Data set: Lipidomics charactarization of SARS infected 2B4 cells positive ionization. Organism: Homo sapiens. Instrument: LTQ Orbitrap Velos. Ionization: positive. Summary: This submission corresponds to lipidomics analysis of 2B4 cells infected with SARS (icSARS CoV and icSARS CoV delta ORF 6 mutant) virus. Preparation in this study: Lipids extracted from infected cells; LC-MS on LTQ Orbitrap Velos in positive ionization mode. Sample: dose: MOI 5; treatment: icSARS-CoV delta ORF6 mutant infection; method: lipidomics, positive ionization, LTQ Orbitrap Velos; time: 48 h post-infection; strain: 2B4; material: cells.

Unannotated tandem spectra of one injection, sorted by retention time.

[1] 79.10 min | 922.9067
Ion m/z:
577.602,905.822,663.657,640.901,677.713,837.757,623.675,624.853,283.117,820.633
relative abundance:
100,36,17,11,10,8,7,7,6,5

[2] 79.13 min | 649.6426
Ion m/z:
631.675,632.579,393.414,375.434,169.140,239.271,339.335,253.240,297.364,155.135
relative abundance:
100,77,41,37,30,26,24,23,21,19

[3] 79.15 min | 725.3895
Ion m/z:
364.347,666.615,365.323,707.611,351.402,708.402,362.300,361.373,340.077,682.582
relative abundance:
100,89,59,48,41,38,31,21,18,14

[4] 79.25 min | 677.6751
Ion m/z:
660.458,337.340,239.294,197.147,617.464,659.756,325.348,253.316,169.217,184.172
relative abundance:
100,64,61,54,51,51,49,48,45,43

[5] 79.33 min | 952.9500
Ion m/z:
935.936,605.647,653.377,693.725,671.646,692.646,948.169,631.531,675.783,606.493
relative abundance:
100,67,57,29,26,20,20,20,19,19

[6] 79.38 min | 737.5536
Ion m/z:
263.325,475.393,663.528,719.731,583.611,613.577,601.562,591.639,597.526,528.424
relative abundance:
100,35,32,24,21,21,17,14,14,14

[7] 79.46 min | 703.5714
Ion m/z:
184.023,685.632,364.237,365.275,695.133,339.307,605.560
relative abundance:
100,18,15,12,5,3,2

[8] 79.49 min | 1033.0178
Ion m/z:
773.947,729.196,609.608,649.500,1015.743,733.715,642.312,973.431,947.537,769.524
relative abundance:
100,84,81,68,60,60,60,57,56,43

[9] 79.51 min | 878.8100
Ion m/z:
579.558,577.555,605.588,578.562,861.883,604.607,551.612,606.478,793.571,603.551
relative abundance:
100,76,62,31,19,14,7,7,7,4

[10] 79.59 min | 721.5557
Ion m/z:
184.009,595.407,606.495,704.565,185.115,661.482,597.561,703.716,469.288,343.064
relative abundance:
100,60,46,29,27,21,13,12,7,5

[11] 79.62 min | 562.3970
Ion m/z:
544.622,545.535,280.266,475.051,252.100,264.283,436.706,459.450,527.426,518.369
relative abundance:
100,77,22,19,19,18,18,17,16,16

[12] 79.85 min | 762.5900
Ion m/z:
184.007,185.052,577.547,186.122,621.654,744.718,496.495,476.310,378.308,745.831
relative abundance:
100,24,22,9,4,2,2,2,2,2

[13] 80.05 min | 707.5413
Ion m/z:
184.047,185.173,561.632,609.588,689.724,602.355,690.760,228.881,583.588,455.447
relative abundance:
100,17,10,10,8,6,5,5,4,4

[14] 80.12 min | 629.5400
Ion m/z:
341.285,342.276,345.323,343.267,271.203,289.303,612.635,611.578,267.223,327.280
relative abundance:
100,45,27,26,13,7,6,5,5,4

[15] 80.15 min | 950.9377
Ion m/z:
933.940,605.572,691.588,603.732,651.570,690.497,631.640,833.056,681.837,931.440
relative abundance:
100,65,47,39,29,20,20,14,12,12

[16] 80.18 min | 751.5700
Ion m/z:
364.286,733.558,365.311,390.365,391.280,627.598,388.327,392.321,610.620,387.408
relative abundance:
100,90,68,67,55,49,44,39,37,16

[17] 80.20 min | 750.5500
Ion m/z:
364.265,390.312,387.190,732.609,392.388,365.337,609.657,361.346,626.590,359.247
relative abundance:
100,67,53,33,13,12,11,11,7,5

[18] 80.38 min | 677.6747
Ion m/z:
677.665,660.654,659.595,621.460,617.500,309.322,184.126,565.470,657.507,393.418
relative abundance:
100,68,52,46,40,17,16,15,13,13

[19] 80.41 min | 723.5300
Ion m/z:
599.591,706.549,705.706,365.346,364.433,663.085,625.658,328.246,249.182,707.486
relative abundance:
100,39,24,18,17,13,11,9,8,7

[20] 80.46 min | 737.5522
Ion m/z:
263.288,663.442,719.919,301.237,591.823,613.542,319.316,475.547,679.437,530.450
relative abundance:
100,20,18,14,14,14,11,11,9,7

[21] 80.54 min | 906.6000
Ion m/z:
605.675,607.684,606.756,604.657,579.637,889.866,633.652,821.531,646.640,747.542
relative abundance:
100,49,36,20,19,18,17,16,13,8

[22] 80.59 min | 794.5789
Ion m/z:
523.556,653.558,184.035,735.675,549.504,521.586,495.485,551.681,535.607,777.798
relative abundance:
100,85,71,65,45,33,23,22,18,18

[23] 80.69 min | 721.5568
Ion m/z:
184.026,606.416,595.453,185.048,597.488,661.551,704.466,469.345,703.694,580.618
relative abundance:
100,66,66,25,16,16,15,11,10,7

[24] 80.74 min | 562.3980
Ion m/z:
544.523,545.504,279.287,280.100,362.447,326.366,553.878,532.719,517.245,519.434
relative abundance:
100,67,30,27,24,20,18,17,17,16

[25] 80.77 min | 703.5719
Ion m/z:
184.012,685.644,364.269,365.291,695.314,340.366,642.013
relative abundance:
100,19,14,13,4,2,2

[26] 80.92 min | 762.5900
Ion m/z:
184.020,185.125,577.577,186.056,744.646,378.212,621.709,745.792,685.290,622.603
relative abundance:
100,22,20,10,5,4,4,3,3,2

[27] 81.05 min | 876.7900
Ion m/z:
577.555,603.564,859.874,575.581,605.654
relative abundance:
100,41,14,3,2

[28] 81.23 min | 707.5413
Ion m/z:
184.022,185.131,690.049,592.521,581.554,690.888,671.557,319.392,609.533,583.650
relative abundance:
100,22,11,10,10,8,5,5,4,4

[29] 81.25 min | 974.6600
Ion m/z:
655.803,496.333,932.211,889.654,675.858,828.611,632.749,619.350,426.429,631.754
relative abundance:
100,46,43,38,38,36,35,29,29,29

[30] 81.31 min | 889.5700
Ion m/z:
629.668,758.636,590.448,871.677,872.918,804.757,628.642,604.554,283.136,627.882
relative abundance:
100,51,44,34,30,26,24,23,20,15

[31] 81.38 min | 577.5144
Ion m/z:
577.518,265.212,239.178,321.331,247.180,503.503,569.122,221.237,559.557,135.107
relative abundance:
100,25,15,8,7,6,3,3,3,2

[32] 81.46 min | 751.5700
Ion m/z:
365.247,364.204,390.321,388.292,361.317,733.553,387.409,392.402,391.392,277.250
relative abundance:
100,87,70,64,37,33,33,29,28,19

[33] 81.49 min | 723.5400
Ion m/z:
599.599,664.693,365.391,364.330,597.472,625.780,706.550,577.449,608.532,705.530
relative abundance:
100,15,14,12,11,10,9,9,6,6

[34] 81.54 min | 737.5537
Ion m/z:
263.259,719.575,613.603,663.697,475.429,591.527,720.448,473.432,345.271,611.362
relative abundance:
100,40,24,22,19,18,17,17,15,14

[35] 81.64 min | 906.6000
Ion m/z:
607.637,605.676,606.638,889.952,646.584,821.672,577.674,633.769,635.766,579.546
relative abundance:
100,87,40,36,31,31,18,15,12,12

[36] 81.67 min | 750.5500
Ion m/z:
364.244,390.287,387.286,732.645,392.319,609.548,707.508,361.306,690.619,365.276
relative abundance:
100,69,43,29,21,12,11,10,6,6

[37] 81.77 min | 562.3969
Ion m/z:
545.382,544.441,527.458,553.130,403.407,290.340,277.242,279.041,351.201,280.343
relative abundance:
100,44,37,26,24,18,16,13,13,13

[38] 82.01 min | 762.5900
Ion m/z:
184.040,577.522,185.079,185.999,762.587,621.637,378.347,745.649,744.548
relative abundance:
100,31,29,12,9,6,5,3,2

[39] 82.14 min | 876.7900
Ion m/z:
577.557,603.557,859.847,605.591,575.509,578.250,579.565
relative abundance:
100,41,17,6,4,3,2

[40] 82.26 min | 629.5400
Ion m/z:
341.280,342.350,343.279,345.262,271.278,289.324,612.498,267.309,163.155,203.169
relative abundance:
100,44,24,22,13,10,6,6,4,4

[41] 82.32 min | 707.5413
Ion m/z:
183.988,185.063,689.693,581.582,690.559,592.496,583.616,579.376,539.574,266.172
relative abundance:
100,22,21,11,9,9,6,5,5,4

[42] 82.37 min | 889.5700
Ion m/z:
629.661,758.716,604.612,607.747,283.084,505.293,589.592,628.615,804.653,630.440
relative abundance:
100,56,46,35,30,28,23,21,20,18

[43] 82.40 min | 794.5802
Ion m/z:
653.659,184.113,523.524,549.532,735.651,521.431,495.535,777.618,535.533,551.580
relative abundance:
100,92,71,64,49,46,27,17,15,15

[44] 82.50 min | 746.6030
Ion m/z:
184.014,605.580,703.553,184.859,729.576,606.513
relative abundance:
100,94,11,4,3,3

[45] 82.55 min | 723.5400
Ion m/z:
599.528,664.624,364.297,705.838,625.613,706.491,608.298,681.009,577.622,365.420
relative abundance:
100,23,17,15,9,8,8,8,7,7

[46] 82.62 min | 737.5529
Ion m/z:
263.325,719.619,663.489,720.736,184.023,520.559,613.958,301.294,601.718,664.473
relative abundance:
100,33,23,20,20,11,10,10,9,9

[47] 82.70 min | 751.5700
Ion m/z:
364.301,391.328,365.280,733.752,387.216,390.354,392.342,627.663,388.306,610.668
relative abundance:
100,82,79,73,50,48,32,25,21,19

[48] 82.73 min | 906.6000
Ion m/z:
605.648,821.601,607.604,606.722,889.848,633.759,578.947,888.570,604.582,646.548
relative abundance:
100,61,51,48,37,36,29,28,26,18

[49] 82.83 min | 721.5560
Ion m/z:
595.447,184.060,606.500,704.533,661.613,597.604,469.326,185.029,580.576,703.561
relative abundance:
100,92,64,28,22,13,13,13,12,12

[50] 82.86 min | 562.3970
Ion m/z:
544.416,545.272,526.014,554.479,520.618,263.263,509.396,279.236,556.627,280.306
relative abundance:
100,65,25,24,21,20,18,17,17,16

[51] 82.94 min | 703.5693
Ion m/z:
183.995,685.652,364.221,365.219,340.356,339.269,694.898,184.944,605.574
relative abundance:
100,17,14,14,6,5,3,3,2

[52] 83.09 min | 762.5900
Ion m/z:
184.031,577.589,185.016,186.013,378.332,744.852,621.630,633.016,491.592
relative abundance:
100,24,15,10,6,5,4,2,2

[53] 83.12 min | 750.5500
Ion m/z:
364.234,390.300,387.326,732.491,392.304,361.306,609.657,365.143,707.632,733.434
relative abundance:
100,65,57,50,33,21,11,10,7,6

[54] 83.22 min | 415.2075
Ion m/z:
119.045,295.148,133.132,277.180,127.057,397.369,259.232,279.086,247.137
relative abundance:
100,33,7,6,5,5,4,2,2

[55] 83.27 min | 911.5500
Ion m/z:
651.595,283.018,629.684,650.614,649.629,627.565,669.642,287.054,652.520
relative abundance:
100,31,13,8,6,5,3,2,2

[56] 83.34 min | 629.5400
Ion m/z:
341.263,342.277,343.313,345.277,271.249,267.282,346.241,289.262,327.263,611.524
relative abundance:
100,37,25,23,10,7,7,6,5,5

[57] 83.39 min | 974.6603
Ion m/z:
655.614,843.530,627.558,673.540,701.623,957.945,747.589,854.676,956.683,623.853
relative abundance:
100,45,37,23,15,14,13,12,12,12

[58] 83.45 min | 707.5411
Ion m/z:
184.044,689.832,185.080,592.574,581.361,587.788,583.649,690.773,479.409,186.017
relative abundance:
100,15,15,8,8,5,5,4,4,4

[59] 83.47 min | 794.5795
Ion m/z:
653.632,183.974,523.535,735.605,457.318,549.542,495.418,521.622,777.632,535.539
relative abundance:
100,97,96,64,42,35,31,31,27,23

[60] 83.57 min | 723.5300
Ion m/z:
599.589,249.206,706.535,625.688,705.541,597.398,365.370,364.433,664.578,714.647
relative abundance:
100,24,18,16,16,16,15,13,13,11

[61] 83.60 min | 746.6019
Ion m/z:
184.013,605.550,703.465,184.893,729.507,463.347
relative abundance:
100,93,18,5,3,3

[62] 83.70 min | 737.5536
Ion m/z:
263.226,613.516,601.475,475.431,663.723,339.325,611.480,184.162,301.265,466.426
relative abundance:
100,31,24,19,18,16,15,14,10,10

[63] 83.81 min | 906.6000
Ion m/z:
605.633,607.676,646.590,821.577,633.784,577.587,889.884,606.699,645.667,635.636
relative abundance:
100,62,29,23,22,22,20,13,12,10

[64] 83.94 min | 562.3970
Ion m/z:
544.729,545.450,532.220,250.186,349.355,227.270,520.582,430.961,233.204,504.130
relative abundance:
100,71,33,32,32,31,29,28,27,27

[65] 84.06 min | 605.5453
Ion m/z:
605.553,265.206,267.240,321.244,531.585,341.336,247.227,135.028,323.321,165.125
relative abundance:
100,27,15,6,6,4,4,3,2,2

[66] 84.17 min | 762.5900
Ion m/z:
184.043,185.063,577.613,186.044,621.700,378.340,744.959,498.395
relative abundance:
100,21,20,10,9,5,4,2

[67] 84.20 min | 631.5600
Ion m/z:
631.566,341.289,342.319,347.257,613.609,291.227,557.582,346.343,293.333,265.294
relative abundance:
100,76,35,22,20,13,12,10,9,8

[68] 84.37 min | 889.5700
Ion m/z:
629.622,758.635,590.672,283.056,606.242,505.289,804.700,284.060,589.753,872.324
relative abundance:
100,90,46,45,38,34,31,31,30,26

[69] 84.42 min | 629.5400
Ion m/z:
341.304,342.287,345.245,343.277,271.209,267.276,289.257,203.175,344.416,555.620
relative abundance:
100,45,30,26,11,6,6,4,4,4

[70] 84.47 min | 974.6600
Ion m/z:
627.629,718.755,630.874,675.606,940.606,655.820,637.512,732.972,843.453,889.439
relative abundance:
100,30,27,27,22,20,19,17,16,16

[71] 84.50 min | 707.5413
Ion m/z:
184.008,185.085,186.130,690.176,592.568,581.414,635.693,469.282,583.510,319.356
relative abundance:
100,22,11,10,10,10,8,7,6,6

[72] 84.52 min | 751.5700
Ion m/z:
364.361,365.319,627.660,387.384,391.290,390.293,709.678,733.600,392.383,708.616
relative abundance:
100,89,76,74,45,42,34,31,29,27

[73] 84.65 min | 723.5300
Ion m/z:
599.612,664.621,714.681,364.349,706.521,705.563,625.644,577.642,663.733,691.585
relative abundance:
100,18,17,15,14,14,12,8,8,7

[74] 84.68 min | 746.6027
Ion m/z:
184.008,605.608,703.609,746.612,704.592,604.560,728.850
relative abundance:
100,99,17,8,4,3,2

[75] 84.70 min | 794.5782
Ion m/z:
523.547,653.672,184.131,735.623,549.610,521.555,495.458,777.713,459.308,537.537
relative abundance:
100,96,93,81,49,47,27,25,23,20

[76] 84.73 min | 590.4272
Ion m/z:
573.390,530.141,460.441,308.288,582.097,191.066,328.321,516.534,534.275,528.458
relative abundance:
100,9,5,5,4,4,4,3,3,3

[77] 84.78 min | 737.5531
Ion m/z:
263.314,719.917,613.585,475.352,601.469,265.219,728.625,379.374,664.517,663.566
relative abundance:
100,31,25,17,15,13,13,13,13,12

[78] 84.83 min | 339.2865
Ion m/z:
265.221,322.357,339.284,247.271,321.317,135.078,304.338,109.132,283.271,83.069
relative abundance:
100,75,58,55,35,27,21,13,12,12

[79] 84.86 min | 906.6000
Ion m/z:
605.624,821.648,646.480,604.723,578.571,607.616,650.551,633.631,606.755,577.672
relative abundance:
100,38,28,26,25,23,20,20,20,13

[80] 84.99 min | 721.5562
Ion m/z:
595.430,184.102,606.529,661.516,704.531,721.566,185.031,592.335,597.504,469.276
relative abundance:
100,84,74,45,34,30,18,15,14,14

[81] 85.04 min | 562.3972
Ion m/z:
544.721,280.312,545.463,502.682,133.125,398.371,205.083,303.334,485.453,516.716
relative abundance:
100,73,33,29,27,27,26,23,22,21

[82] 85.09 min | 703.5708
Ion m/z:
184.022,685.695,364.393,365.226,339.268,340.356,695.166,463.233
relative abundance:
100,22,19,8,8,8,4,2

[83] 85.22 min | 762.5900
Ion m/z:
183.992,577.578,185.000,186.005,745.091,378.322,704.418,385.443,675.758,277.192
relative abundance:
100,42,26,14,8,6,3,3,3,3

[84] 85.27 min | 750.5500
Ion m/z:
364.292,390.338,387.255,732.680,392.296,361.319,609.620,626.668,359.262,707.480
relative abundance:
100,67,47,33,26,18,16,15,11,9

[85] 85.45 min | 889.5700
Ion m/z:
629.704,758.706,283.090,590.586,628.636,589.614,607.687,872.883,871.779,603.776
relative abundance:
100,94,85,66,59,51,48,38,35,34

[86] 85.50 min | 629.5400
Ion m/z:
341.284,342.277,345.266,343.270,271.312,289.292,267.266,555.630,189.218,175.101
relative abundance:
100,40,26,21,9,7,6,4,4,3

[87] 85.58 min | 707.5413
Ion m/z:
184.008,185.110,689.977,583.575,581.489,580.392,186.082,550.416,551.714,478.491
relative abundance:
100,23,18,10,7,6,5,4,3,3

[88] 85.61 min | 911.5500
Ion m/z:
651.577,283.000,629.754,650.629,649.589,627.402,652.415
relative abundance:
100,26,15,5,3,3,2

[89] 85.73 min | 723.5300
Ion m/z:
599.570,706.514,664.495,365.438,705.640,663.401,625.630,364.293,714.692,597.511
relative abundance:
100,35,28,27,24,17,17,16,15,13

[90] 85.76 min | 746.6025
Ion m/z:
184.015,605.576,703.607,729.438,704.584,632.517,185.057
relative abundance:
100,98,19,4,4,2,2

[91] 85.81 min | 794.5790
Ion m/z:
653.646,523.509,184.148,735.631,521.610,549.536,777.650,495.449,537.614,457.249
relative abundance:
100,79,57,49,48,33,25,22,19,16

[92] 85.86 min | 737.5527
Ion m/z:
263.301,719.635,663.579,613.565,475.524,722.214,184.068,203.091,352.278,637.423
relative abundance:
100,78,49,34,21,21,19,16,16,16

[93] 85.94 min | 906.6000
Ion m/z:
605.573,821.562,633.698,606.663,607.678,579.578,646.529,889.747,551.605,286.949
relative abundance:
100,41,40,34,29,26,23,21,18,17

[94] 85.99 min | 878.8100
Ion m/z:
579.558,577.560,605.588,578.593,861.803,604.670,551.643,793.607,761.726,607.727
relative abundance:
100,91,91,28,26,12,9,7,7,6

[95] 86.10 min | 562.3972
Ion m/z:
562.402,545.337,280.341,544.390,541.208,261.282,440.503,279.290,526.778,488.414
relative abundance:
100,44,16,15,14,13,12,12,11,10

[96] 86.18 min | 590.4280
Ion m/z:
573.436,572.478,530.184,503.545,283.259,571.521,555.669,545.244,456.182,470.885
relative abundance:
100,26,18,9,9,9,8,6,5,5

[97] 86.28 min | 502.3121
Ion m/z:
485.471,361.375,484.582,493.917,377.316,459.271,478.205,264.288,403.353,311.233
relative abundance:
100,42,23,12,8,6,5,5,5,5

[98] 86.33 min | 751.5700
Ion m/z:
365.333,364.338,391.298,733.695,388.312,390.317,627.653,610.590,387.292,277.292
relative abundance:
100,81,66,49,43,34,21,19,18,18

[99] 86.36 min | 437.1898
Ion m/z:
420.263,419.339,401.451,402.438,301.356,229.219,241.093,324.029,395.352,323.025
relative abundance:
100,91,62,62,58,52,46,39,33,31

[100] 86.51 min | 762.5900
Ion m/z:
184.016,577.519,185.077,186.067,744.551,621.710,745.549,378.237,385.275,506.534
relative abundance:
100,29,14,14,6,5,4,4,3,2

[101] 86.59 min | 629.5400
Ion m/z:
341.278,342.282,345.261,343.288,271.254,289.267,267.266,163.105,611.567,555.633
relative abundance:
100,50,28,27,11,7,6,5,4,4

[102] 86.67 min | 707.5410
Ion m/z:
184.077,184.987,581.481,592.371,583.643,580.447,689.755,391.450,606.423,186.108
relative abundance:
100,16,11,11,5,4,4,4,4,4

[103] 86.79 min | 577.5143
Ion m/z:
577.510,265.225,239.169,247.203,503.549,321.288,569.140,559.591,151.084,237.270
relative abundance:
100,40,18,7,7,6,5,4,3,3

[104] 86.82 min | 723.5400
Ion m/z:
599.626,706.544,249.223,664.532,681.514,625.645,577.485,364.367,365.333,705.722
relative abundance:
100,19,14,14,14,14,11,10,9,7

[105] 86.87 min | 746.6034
Ion m/z:
184.000,605.551,703.471,606.437,184.956,728.665,704.778,508.337,729.659
relative abundance:
100,97,24,5,4,4,3,2,2

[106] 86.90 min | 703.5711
Ion m/z:
184.030,365.323,685.665,364.331,695.319,686.502,633.379,606.838,696.180,340.304
relative abundance:
100,12,11,11,5,4,2,2,2,2

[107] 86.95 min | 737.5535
Ion m/z:
737.559,263.216,591.537,720.729,475.328,301.260,729.103,519.355,602.479,719.724
relative abundance:
100,99,29,21,19,18,16,14,13,11

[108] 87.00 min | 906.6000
Ion m/z:
605.658,821.627,607.617,579.589,633.631,606.614,847.682,646.746,283.165,604.505
relative abundance:
100,98,97,69,46,39,35,33,29,17

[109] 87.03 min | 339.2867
Ion m/z:
265.243,339.289,247.200,321.301,149.150,95.119,121.095,163.181,109.136,135.105
relative abundance:
100,60,52,40,28,26,25,21,18,18

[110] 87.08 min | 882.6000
Ion m/z:
622.598,599.571,625.652,283.016,626.551,580.621,864.824,600.607,795.629,287.014
relative abundance:
100,74,64,52,49,43,37,32,28,27

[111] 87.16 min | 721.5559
Ion m/z:
184.083,595.334,606.456,661.583,704.484,185.039,597.438,703.627,580.465,623.609
relative abundance:
100,56,53,23,22,21,21,16,8,6

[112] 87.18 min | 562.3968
Ion m/z:
544.542,501.692,478.678,280.326,545.347,228.165,518.554,428.839,278.269,420.232
relative abundance:
100,45,38,35,31,23,22,20,19,19

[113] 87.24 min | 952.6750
Ion m/z:
935.856,651.759,605.711,607.695,692.611,653.600,917.900,895.021,679.642,579.666
relative abundance:
100,51,44,25,20,17,15,10,10,9

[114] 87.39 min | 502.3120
Ion m/z:
485.444,264.285,484.316,361.207,467.394,377.188,483.589,494.605,287.186,415.426
relative abundance:
100,32,26,20,11,7,7,6,6,5

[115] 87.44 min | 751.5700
Ion m/z:
364.366,733.672,391.345,365.264,388.292,627.752,392.278,390.348,387.357,610.724
relative abundance:
100,88,78,67,56,38,37,34,34,23

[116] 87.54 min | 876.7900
Ion m/z:
577.557,603.556,859.756,605.645,575.629,745.716,579.668,604.418
relative abundance:
100,47,13,6,5,2,2,2

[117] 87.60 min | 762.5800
Ion m/z:
184.007,577.586,185.071,186.104,744.930,621.750,677.665,378.361,166.138,266.260
relative abundance:
100,29,28,8,6,4,3,3,2,2

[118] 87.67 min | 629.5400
Ion m/z:
341.280,342.283,345.269,343.288,271.184,267.275,289.280,205.240,203.144,555.607
relative abundance:
100,38,28,25,10,8,7,5,4,4
